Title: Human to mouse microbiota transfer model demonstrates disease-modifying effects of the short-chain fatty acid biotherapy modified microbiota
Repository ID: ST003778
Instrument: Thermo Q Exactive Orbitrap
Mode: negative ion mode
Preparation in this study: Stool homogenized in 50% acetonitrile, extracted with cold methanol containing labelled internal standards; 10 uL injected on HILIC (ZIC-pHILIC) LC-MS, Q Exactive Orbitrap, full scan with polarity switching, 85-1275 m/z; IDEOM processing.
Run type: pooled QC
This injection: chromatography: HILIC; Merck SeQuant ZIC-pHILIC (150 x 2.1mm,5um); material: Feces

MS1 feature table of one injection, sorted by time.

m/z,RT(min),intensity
138.056,28.06,7.9e4
91.040,28.06,6.9e4
154.942,28.06,6.3e4
158.944,28.06,5.2e4
271.061,28.07,5.9e4
397.225,28.09,5.3e4
204.333,28.12,1.0e5
283.247,28.12,6.4e4
356.001,28.12,6.0e4
251.148,28.12,5.8e4
124.001,28.14,4.9e4
142.917,28.15,5.0e4
130.051,28.15,4.7e4
145.983,28.17,5.5e4
966.664,28.17,4.5e4
246.929,28.20,5.8e4
297.153,28.20,5.1e4
119.050,28.21,6.3e4
517.274,28.23,6.2e4
286.177,28.23,4.8e4
182.009,28.23,4.7e4
227.166,28.24,9.5e4
281.262,28.24,5.0e4
127.051,28.24,5.0e4
715.471,28.26,1.6e5
135.045,28.26,8.4e4
169.849,28.26,4.8e4
269.212,28.27,1.0e5
87.045,28.27,9.9e4
120.056,28.27,5.5e4
212.834,28.29,2.4e5
538.290,28.29,1.7e5
205.867,28.29,1.1e5
156.066,28.29,6.4e4
294.135,28.29,6.3e4
702.514,28.29,5.7e4
96.960,28.31,1.7e5
136.863,28.31,7.2e4
255.278,28.31,6.9e4
742.499,28.32,2.6e5
117.055,28.32,4.9e4
134.047,28.32,4.7e4
246.150,28.32,4.6e4
762.477,28.34,1.9e5
266.151,28.34,6.7e4
199.134,28.34,6.0e4
491.309,28.34,5.3e4
512.344,28.35,1.0e5
185.154,28.35,7.3e4
454.337,28.35,6.1e4
112.040,28.35,5.9e4
88.040,28.35,4.7e4
713.472,28.37,3.9e5
214.832,28.37,2.8e5
93.034,28.37,1.4e5
213.186,28.37,1.3e5
203.869,28.37,9.9e4
738.510,28.37,9.4e4
221.800,28.37,7.8e4
115.939,28.37,6.8e4
225.796,28.37,6.7e4
90.971,28.38,2.5e5
200.173,28.38,2.2e5
495.291,28.38,1.4e5
783.459,28.38,1.3e5
716.470,28.38,6.5e4
289.160,28.38,6.3e4
144.066,28.38,4.9e4
496.303,28.40,1.1e5
227.193,28.40,8.4e4
271.061,28.40,7.5e4
761.475,28.41,4.0e5
277.144,28.41,8.0e4
309.122,28.41,7.5e4
506.832,28.41,7.3e4
107.934,28.41,7.2e4
207.150,28.41,5.7e4
152.071,28.43,6.4e4
165.019,28.44,7.2e4
102.990,28.44,6.1e4
222.077,28.44,5.4e4
699.477,28.46,2.8e5
557.291,28.46,8.7e4
213.031,28.46,8.5e4
230.155,28.47,1.3e5
114.940,28.47,5.9e4
123.906,28.47,5.8e4
249.149,28.47,5.3e4
97.040,28.47,4.5e4
144.981,28.49,4.9e4
158.944,28.49,4.9e4
107.036,28.51,1.7e5
297.153,28.51,5.1e4
397.225,28.52,6.9e4
188.947,28.52,4.7e4
127.897,28.54,2.4e5
216.830,28.54,1.3e5
223.798,28.54,1.1e5
784.461,28.54,6.0e4
204.333,28.55,1.7e5
